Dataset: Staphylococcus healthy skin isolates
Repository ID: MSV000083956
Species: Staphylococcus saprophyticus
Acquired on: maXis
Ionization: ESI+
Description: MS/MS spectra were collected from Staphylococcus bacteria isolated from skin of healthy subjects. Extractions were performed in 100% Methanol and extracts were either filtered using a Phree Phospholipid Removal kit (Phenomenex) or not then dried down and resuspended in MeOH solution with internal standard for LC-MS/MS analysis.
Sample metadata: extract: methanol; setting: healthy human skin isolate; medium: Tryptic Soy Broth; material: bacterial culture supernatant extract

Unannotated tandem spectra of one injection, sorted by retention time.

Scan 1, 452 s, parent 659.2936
184.8965; 17 / 195.0163; 14 / 271.0962; 24 / 282.2325; 29 / 314.7675; 6 / 344.8016; 23 / 391.1370; 16 / 461.1356; 19 / 475.1229; 20 / 508.2376; 13 / 521.0291; 12 / 582.2287; 5 / 585.2323; 13 / 659.2906; 100

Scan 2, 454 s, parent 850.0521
218.9749; 10 / 245.9375; 18 / 290.9462; 9 / 297.9371; 8 / 299.9337; 20 / 337.0339; 9 / 451.9482; 8 / 563.9704; 8 / 593.0462; 13 / 655.9702; 12 / 675.9761; 16 / 675.9996; 15 / 693.9662; 14 / 807.9996; 100 / 808.9502; 7 / 809.0204; 19 / 809.9816; 10 / 850.0499; 71

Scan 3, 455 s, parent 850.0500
197.0553; 7 / 234.9618; 13 / 251.0881; 8 / 268.0041; 9 / 291.1240; 13 / 329.9345; 13 / 388.9802; 7 / 419.2061; 6 / 431.9640; 9 / 521.0037; 9 / 563.9751; 12 / 584.0280; 10 / 635.9637; 8 / 655.9786; 7 / 675.9508; 13 / 807.2172; 8 / 808.0020; 100 / 809.0129; 10

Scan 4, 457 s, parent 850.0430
235.9736; 15 / 248.9181; 19 / 266.9311; 14 / 276.9998; 20 / 317.9349; 21 / 338.9235; 17 / 345.1189; 17 / 359.9571; 15 / 377.3189; 14 / 411.9441; 15 / 431.9416; 19 / 563.9723; 17 / 658.7386; 17 / 675.9589; 17 / 705.9061; 17 / 807.9059; 21 / 808.0076; 93 / 850.0524; 100

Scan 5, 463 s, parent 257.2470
97.0978; 9 / 99.0833; 9 / 100.1223; 15 / 103.0764; 15 / 144.1069; 12 / 167.1456; 11 / 172.0238; 11 / 177.9843; 5 / 197.1180; 2 / 233.2047; 7 / 257.2432; 100

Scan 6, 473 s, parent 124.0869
119.7549; 11 / 124.0870; 100

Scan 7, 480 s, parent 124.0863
116.9259; 7 / 124.0885; 100

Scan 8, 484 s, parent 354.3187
95.0198; 13 / 107.0526; 13 / 147.0725; 10 / 147.0881; 17 / 165.1233; 13 / 178.8906; 9 / 188.0736; 24 / 197.1738; 18 / 223.0311; 16 / 313.2583; 20 / 313.2934; 16 / 330.2729; 11 / 331.2986; 94 / 331.3412; 7 / 332.0226; 7 / 332.3114; 10 / 354.3174; 100

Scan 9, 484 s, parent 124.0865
115.9573; 15 / 124.0849; 100

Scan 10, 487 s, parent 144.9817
121.9672; 100 / 123.9493; 8 / 131.9609; 14 / 144.9780; 70

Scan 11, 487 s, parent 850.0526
228.9077; 17 / 236.9629; 10 / 245.9292; 11 / 248.9125; 13 / 254.8356; 10 / 254.9658; 16 / 339.9262; 11 / 461.0038; 15 / 523.9436; 15 / 536.6902; 10 / 543.8815; 11 / 675.9684; 33 / 695.9534; 10 / 695.9963; 12 / 698.1796; 11 / 807.9971; 100 / 809.0270; 28 / 809.9977; 15

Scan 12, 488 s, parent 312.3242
211.0226; 11 / 254.1609; 9 / 270.2539; 10 / 270.2892; 12 / 271.2821; 10 / 312.3198; 100

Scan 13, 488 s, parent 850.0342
190.8983; 13 / 217.1504; 11 / 227.9127; 8 / 254.9741; 19 / 265.8416; 8 / 289.9257; 9 / 349.9677; 8 / 353.2500; 10 / 391.9226; 9 / 640.1983; 13 / 655.9697; 13 / 675.9910; 13 / 807.9155; 12 / 807.9998; 100 / 808.7361; 13 / 808.8759; 9 / 808.9962; 14 / 809.0245; 16

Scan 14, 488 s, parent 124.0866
123.0882; 14 / 123.9609; 9 / 124.0414; 9 / 124.0688; 35 / 124.0877; 100

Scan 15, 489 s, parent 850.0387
246.0763; 14 / 272.9091; 15 / 319.9334; 14 / 337.1852; 12 / 379.1358; 18 / 381.9532; 18 / 415.0549; 13 / 431.9583; 31 / 461.9129; 13 / 515.1179; 16 / 516.8137; 13 / 563.9600; 12 / 675.9596; 18 / 675.9926; 20 / 807.8677; 19 / 808.0073; 100 / 808.9818; 13 / 809.0295; 23

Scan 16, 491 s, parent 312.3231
154.0612; 8 / 198.1735; 9 / 254.0383; 6 / 270.2781; 19 / 271.2695; 13 / 281.1877; 8 / 310.2968; 7 / 312.3197; 100

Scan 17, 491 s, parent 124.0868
123.0950; 18 / 123.6224; 7 / 124.0552; 25 / 124.0842; 100 / 124.3895; 5

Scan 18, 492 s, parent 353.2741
99.0623; 10 / 196.8612; 7 / 311.2506; 6 / 331.2909; 5 / 332.3200; 7 / 335.2213; 4 / 351.1631; 7 / 351.2002; 8 / 351.2497; 9 / 353.2761; 100

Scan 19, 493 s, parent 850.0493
227.9190; 5 / 236.9589; 5 / 299.9273; 4 / 319.9279; 10 / 451.9572; 5 / 543.9448; 6 / 563.9689; 5 / 583.9803; 4 / 655.9691; 4 / 675.9350; 3 / 675.9858; 17 / 676.9941; 3 / 807.8251; 3 / 807.9984; 100 / 808.9987; 24 / 810.0067; 7 / 850.0543; 42

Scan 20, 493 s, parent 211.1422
154.0594; 5 / 155.1541; 8 / 164.0723; 2 / 183.1523; 16 / 195.0742; 4 / 211.1404; 100

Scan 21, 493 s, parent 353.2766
123.0427; 6 / 135.0810; 2 / 181.0839; 6 / 196.0959; 4 / 225.0247; 6 / 280.1077; 5 / 317.1841; 6 / 331.3018; 7 / 351.2139; 4 / 353.2773; 100

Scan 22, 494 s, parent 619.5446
132.1020; 26 / 221.9383; 24 / 225.9297; 26 / 236.0226; 23 / 240.9729; 30 / 249.9273; 45 / 250.9095; 27 / 254.9343; 42 / 269.9496; 31 / 291.9339; 27 / 308.0615; 26 / 311.9362; 39 / 393.9352; 28 / 476.0013; 29 / 497.9837; 25 / 540.0269; 38 / 617.0912; 24 / 619.5405; 100

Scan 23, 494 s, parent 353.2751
95.0143; 13 / 109.0987; 20 / 147.0453; 4 / 153.0360; 11 / 313.2978; 16 / 331.2644; 10 / 331.2962; 20 / 351.2542; 14 / 353.2730; 100

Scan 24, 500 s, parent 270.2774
194.0441; 100 / 215.1779; 43

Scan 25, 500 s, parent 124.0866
75.8743; 17 / 124.0870; 100

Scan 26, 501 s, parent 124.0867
123.0874; 5 / 123.9690; 5 / 124.0572; 9 / 124.0872; 100

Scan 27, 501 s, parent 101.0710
100.0762; 44 / 100.1120; 20 / 101.0730; 100 / 101.1086; 27

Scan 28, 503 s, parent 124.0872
123.0916; 20 / 123.9666; 10 / 124.0619; 20 / 124.0871; 100

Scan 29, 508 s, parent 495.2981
252.8777; 7 / 284.8053; 7 / 307.1257; 7 / 321.8122; 9 / 373.2339; 7 / 437.2639; 6 / 461.4086; 6 / 464.2386; 9 / 477.0678; 4 / 489.8221; 6 / 495.3030; 100

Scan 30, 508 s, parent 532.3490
127.1544; 10 / 249.0679; 40 / 285.7869; 9 / 295.2281; 13 / 305.0752; 10 / 305.1274; 34 / 309.2017; 11 / 361.1590; 22 / 361.1923; 42 / 362.1986; 24 / 363.3235; 13 / 393.2970; 10 / 417.2508; 47 / 418.2540; 11 / 418.2854; 11 / 473.3151; 100 / 474.3145; 61 / 495.3595; 9

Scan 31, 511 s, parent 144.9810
121.9489; 42 / 121.9672; 100 / 122.0122; 16

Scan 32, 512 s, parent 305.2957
172.0235; 12 / 236.8402; 4 / 263.1279; 6 / 288.7806; 8 / 290.2659; 8 / 305.2943; 100

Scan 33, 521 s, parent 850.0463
115.0790; 9 / 190.9103; 6 / 228.9143; 6 / 246.9189; 10 / 297.9214; 6 / 337.2180; 8 / 340.9204; 6 / 359.2209; 7 / 461.0021; 6 / 544.9303; 6 / 583.9733; 6 / 675.9396; 6 / 675.9776; 7 / 693.9783; 8 / 807.9927; 100 / 808.9950; 25 / 810.0115; 7 / 850.0389; 20

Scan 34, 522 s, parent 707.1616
145.0814; 12 / 223.0622; 12 / 225.0671; 14 / 285.0011; 14 / 299.0554; 16 / 299.0819; 13 / 309.2166; 12 / 356.0630; 14 / 357.0771; 33 / 358.0203; 13 / 361.0319; 15 / 371.1068; 19 / 372.1025; 32 / 429.0779; 17 / 430.0843; 15 / 433.0547; 14 / 447.1237; 21 / 707.1686; 100

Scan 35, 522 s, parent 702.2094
223.0640; 59 / 266.9943; 39 / 272.0212; 31 / 285.0148; 63 / 297.0796; 26 / 299.0593; 66 / 300.0691; 39 / 301.0473; 39 / 303.0153; 26 / 341.0206; 38 / 355.0263; 28 / 355.0690; 79 / 359.0289; 100 / 360.0247; 25 / 371.0996; 96 / 429.0803; 25 / 446.1176; 28 / 447.1208; 55

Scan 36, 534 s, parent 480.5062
228.2370; 3 / 233.9869; 7 / 244.1001; 6 / 253.0346; 3 / 256.2614; 12 / 267.1150; 7 / 279.2433; 5 / 284.8025; 4 / 293.1137; 3 / 298.2991; 5 / 309.1169; 5 / 319.0218; 4 / 340.3645; 4 / 366.0857; 6 / 416.3569; 3 / 422.2275; 2 / 461.4337; 5 / 480.5096; 100

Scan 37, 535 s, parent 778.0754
114.0913; 19 / 175.1317; 18 / 225.9351; 27 / 236.8274; 19 / 265.8531; 22 / 297.8966; 19 / 298.9357; 19 / 315.1424; 19 / 337.9421; 19 / 429.9420; 30 / 469.9625; 27 / 543.9584; 22 / 559.9746; 20 / 561.9802; 41 / 603.5151; 21 / 693.9635; 86 / 693.9996; 100 / 737.0381; 25

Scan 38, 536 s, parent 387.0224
176.8892; 12 / 190.9012; 100 / 217.0791; 15 / 219.1072; 57 / 223.0654; 20 / 283.0224; 15 / 321.3263; 14 / 338.3531; 8 / 340.3446; 12 / 365.0593; 19 / 367.1500; 14 / 385.1691; 12 / 385.2819; 26 / 385.3384; 11

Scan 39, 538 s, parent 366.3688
184.1546; 14 / 184.1736; 12 / 231.0786; 11 / 261.2305; 13 / 263.2788; 9 / 306.0314; 6 / 331.3351; 9 / 332.3249; 6 / 349.3332; 16 / 349.3615; 12 / 366.3664; 100

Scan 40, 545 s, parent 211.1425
111.0808; 13 / 181.0606; 12 / 183.1404; 22 / 211.1401; 100

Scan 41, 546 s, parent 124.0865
123.0766; 2 / 123.0952; 10 / 124.0872; 100 / 124.3557; 1 / 124.4162; 2

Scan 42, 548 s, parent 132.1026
86.0999; 100

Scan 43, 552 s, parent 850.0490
261.1779; 6 / 270.8484; 7 / 285.0230; 9 / 299.9317; 10 / 355.0735; 25 / 356.0653; 6 / 357.0678; 6 / 391.9287; 11 / 443.9948; 7 / 471.8950; 7 / 563.9378; 14 / 675.9835; 13 / 677.0062; 6 / 695.9666; 10 / 807.9185; 16 / 808.0016; 100 / 809.0075; 9 / 850.0558; 40

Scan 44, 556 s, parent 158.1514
115.9660; 29 / 130.0732; 19 / 158.1532; 100

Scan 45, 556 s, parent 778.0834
165.0902; 16 / 227.0425; 18 / 268.9342; 14 / 317.9186; 14 / 338.0634; 18 / 359.0255; 20 / 363.2462; 20 / 371.2418; 14 / 429.0707; 14 / 439.9828; 19 / 445.1070; 15 / 447.0993; 15 / 449.9487; 23 / 450.9214; 19 / 561.9234; 16 / 663.4219; 14 / 693.9937; 100 / 736.0131; 17

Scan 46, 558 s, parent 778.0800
203.1023; 18 / 235.9754; 14 / 340.9178; 11 / 359.9491; 12 / 371.1286; 17 / 373.0544; 17 / 413.0296; 22 / 416.0388; 16 / 429.9360; 14 / 445.1205; 17 / 449.9381; 16 / 450.9802; 22 / 521.9215; 18 / 693.8626; 15 / 693.9119; 16 / 693.9990; 100 / 694.9706; 20 / 736.0378; 45

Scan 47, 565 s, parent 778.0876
109.0247; 20 / 165.9378; 17 / 225.9300; 15 / 246.9270; 21 / 264.9808; 16 / 327.9896; 18 / 345.9342; 15 / 380.7199; 20 / 418.2585; 15 / 452.0457; 15 / 521.9819; 21 / 561.9775; 46 / 562.9874; 15 / 693.9069; 22 / 693.9905; 100 / 736.0434; 54 / 737.0510; 19 / 778.0859; 25

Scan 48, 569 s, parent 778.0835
207.9469; 18 / 236.9651; 17 / 243.9393; 14 / 322.2267; 16 / 335.9537; 21 / 339.9313; 17 / 363.1811; 15 / 429.1026; 17 / 482.7861; 17 / 548.9496; 15 / 561.4741; 14 / 561.9421; 15 / 607.3802; 14 / 693.9955; 100 / 694.7773; 21 / 695.0309; 23 / 736.0277; 38 / 778.0802; 32

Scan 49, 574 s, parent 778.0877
162.0635; 20 / 173.9564; 16 / 197.0980; 18 / 297.9363; 13 / 355.0644; 19 / 371.1300; 14 / 409.9264; 14 / 439.1180; 13 / 446.1322; 16 / 449.9696; 14 / 561.8237; 14 / 561.9771; 19 / 629.5038; 13 / 693.9181; 31 / 693.9871; 100 / 736.0068; 14 / 736.0377; 16 / 778.0969; 29

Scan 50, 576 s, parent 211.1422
151.1109; 7 / 211.1420; 100

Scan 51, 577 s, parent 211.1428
93.0634; 8 / 93.0854; 7 / 194.1057; 7 / 211.1396; 100

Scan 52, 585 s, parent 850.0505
115.0760; 10 / 175.9496; 7 / 228.8698; 10 / 268.9843; 6 / 299.9309; 9 / 320.8818; 7 / 340.9243; 6 / 348.8136; 10 / 355.0760; 8 / 387.1926; 7 / 449.9485; 13 / 537.9294; 10 / 561.9771; 8 / 675.9916; 14 / 807.9958; 100 / 808.9983; 29 / 846.5492; 7 / 850.0419; 74

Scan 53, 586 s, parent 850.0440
222.9933; 8 / 228.9072; 9 / 230.8898; 9 / 245.9419; 12 / 257.9336; 7 / 299.9246; 15 / 316.9091; 7 / 319.8719; 7 / 319.9463; 9 / 358.0591; 8 / 371.0949; 7 / 431.9562; 10 / 523.0098; 7 / 544.9499; 13 / 655.9742; 12 / 675.9713; 14 / 808.0040; 100 / 808.9924; 16

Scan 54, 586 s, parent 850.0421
123.0607; 12 / 245.9296; 21 / 246.9181; 13 / 285.6915; 12 / 319.9404; 12 / 339.9239; 19 / 355.0701; 20 / 373.0761; 15 / 408.2854; 12 / 431.9341; 10 / 521.3467; 12 / 543.8511; 11 / 563.9656; 13 / 583.9808; 10 / 675.9783; 30 / 676.9771; 10 / 807.9996; 100 / 808.9960; 39

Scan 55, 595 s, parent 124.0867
123.0587; 1 / 123.0911; 12 / 123.9610; 3 / 124.0405; 3 / 124.0872; 100

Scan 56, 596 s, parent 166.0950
120.0828; 9 / 124.0869; 18 / 125.0951; 7 / 148.0836; 7 / 166.0946; 100

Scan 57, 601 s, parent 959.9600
155.9681; 12 / 232.9284; 22 / 270.8154; 9 / 317.8882; 8 / 320.0276; 11 / 328.1582; 8 / 396.9734; 11 / 397.1549; 9 / 408.8380; 8 / 534.6699; 8 / 569.6556; 8 / 605.7639; 11 / 636.9415; 11 / 732.6143; 12 / 766.6794; 12 / 876.3306; 8 / 957.9854; 9 / 959.9562; 100
